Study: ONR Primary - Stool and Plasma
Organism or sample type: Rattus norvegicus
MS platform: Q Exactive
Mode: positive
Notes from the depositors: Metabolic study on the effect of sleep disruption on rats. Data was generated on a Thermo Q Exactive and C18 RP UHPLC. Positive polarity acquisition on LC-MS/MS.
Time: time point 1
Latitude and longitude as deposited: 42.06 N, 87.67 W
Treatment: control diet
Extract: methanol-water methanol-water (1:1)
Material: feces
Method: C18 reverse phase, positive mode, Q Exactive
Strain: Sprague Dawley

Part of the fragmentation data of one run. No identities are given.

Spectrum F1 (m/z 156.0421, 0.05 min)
• 72.938 | 730
• 73.938 | 40
• 74.097 | 170
• 74.938 | 26
• 90.948 | 268
• 108.959 | 74
• 113.964 | 919
• 114.965 | 32
• 115.964 | 70
• 130.063 | 99
• 131.974 | 551
• 132.976 | 40
• 149.984 | 25
• 156.042 | 999

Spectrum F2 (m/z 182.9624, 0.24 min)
• 105.004 | 35
• 116.988 | 50
• 134.999 | 840
• 136.000 | 101
• 144.983 | 61
• 153.009 | 649
• 154.010 | 74
• 158.015 | 31
• 162.994 | 999
• 163.995 | 109
• 172.977 | 112
• 176.025 | 26

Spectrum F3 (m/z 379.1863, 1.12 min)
• 70.066 | 62
• 72.081 | 67
• 84.081 | 175
• 178.200 | 49
• 279.134 | 126
• 340.077 | 46
• 379.187 | 999

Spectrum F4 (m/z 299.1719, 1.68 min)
• 55.055 | 53
• 58.960 | 43
• 70.066 | 113
• 77.010 | 47
• 84.044 | 50
• 84.081 | 169
• 86.097 | 74
• 116.071 | 72
• 118.852 | 54
• 129.904 | 58
• 299.171 | 999

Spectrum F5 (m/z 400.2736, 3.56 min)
• 70.066 | 187
• 72.081 | 93
• 84.081 | 169
• 86.097 | 261
• 98.122 | 79
• 116.071 | 137
• 130.087 | 89
• 148.112 | 147
• 291.816 | 99
• 323.305 | 98
• 359.715 | 112
• 400.274 | 999

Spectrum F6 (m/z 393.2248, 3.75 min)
• 61.957 | 47
• 70.066 | 112
• 71.985 | 59
• 72.082 | 138
• 75.014 | 51
• 81.071 | 62
• 84.082 | 120
• 86.097 | 77
• 94.093 | 57
• 116.071 | 90
• 133.102 | 79
• 393.225 | 999

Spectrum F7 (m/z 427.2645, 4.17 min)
• 70.066 | 66
• 72.082 | 86
• 80.102 | 59
• 81.071 | 92
• 84.081 | 125
• 95.086 | 66
• 107.049 | 74
• 135.117 | 88
• 159.117 | 80
• 255.210 | 66
• 270.958 | 67
• 388.987 | 68
• 406.158 | 73
• 427.267 | 999

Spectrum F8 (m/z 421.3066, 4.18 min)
• 81.071 | 100
• 84.081 | 205
• 105.070 | 66
• 107.086 | 77
• 115.868 | 61
• 120.082 | 68
• 135.116 | 70
• 147.116 | 92
• 173.132 | 127
• 199.148 | 84
• 360.290 | 233
• 403.296 | 112
• 421.306 | 999

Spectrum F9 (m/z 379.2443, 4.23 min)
• 55.055 | 44
• 69.071 | 64
• 70.066 | 66
• 72.082 | 87
• 86.097 | 94
• 108.139 | 55
• 145.101 | 68
• 154.838 | 53
• 361.235 | 143
• 361.284 | 72
• 379.247 | 999

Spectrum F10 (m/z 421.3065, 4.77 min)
• 60.078 | 59
• 95.086 | 137
• 109.102 | 96
• 119.086 | 109
• 124.040 | 123
• 173.132 | 85
• 185.133 | 80
• 201.089 | 86
• 201.165 | 93
• 337.150 | 82
• 421.304 | 999

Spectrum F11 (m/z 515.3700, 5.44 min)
• 149.876 | 489
• 363.251 | 999
• 398.993 | 457

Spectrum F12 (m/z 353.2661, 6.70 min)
• 57.032 | 53
• 172.004 | 77
• 230.139 | 114
• 353.266 | 999

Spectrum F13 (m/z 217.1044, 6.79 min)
• 71.931 | 49
• 80.948 | 135
• 95.086 | 55
• 109.101 | 56
• 157.026 | 80
• 217.105 | 999

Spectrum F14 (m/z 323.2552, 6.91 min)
• 56.965 | 36
• 62.061 | 665
• 81.070 | 81
• 95.086 | 63
• 323.254 | 999

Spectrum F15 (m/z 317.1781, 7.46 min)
• 52.923 | 47
• 56.966 | 83
• 144.058 | 55
• 278.997 | 61
• 317.177 | 999

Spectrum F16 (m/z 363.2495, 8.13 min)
• 90.977 | 102
• 158.964 | 57
• 208.047 | 47
• 357.700 | 54
• 363.250 | 999

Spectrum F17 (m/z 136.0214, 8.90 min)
• 53.053 | 22
• 94.900 | 40
• 95.061 | 29
• 96.069 | 33
• 109.076 | 79
• 116.075 | 41
• 136.021 | 999

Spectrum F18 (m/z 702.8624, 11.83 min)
• 58.011 | 33
• 90.977 | 433
• 158.964 | 498
• 193.233 | 37
• 226.951 | 999
• 362.927 | 81
• 442.353 | 40
• 579.989 | 39

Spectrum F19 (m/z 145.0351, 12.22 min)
• 62.930 | 22
• 84.960 | 165
• 97.008 | 87
• 102.971 | 39
• 120.981 | 23
• 121.966 | 131
• 122.019 | 999
• 140.030 | 22
• 145.035 | 47
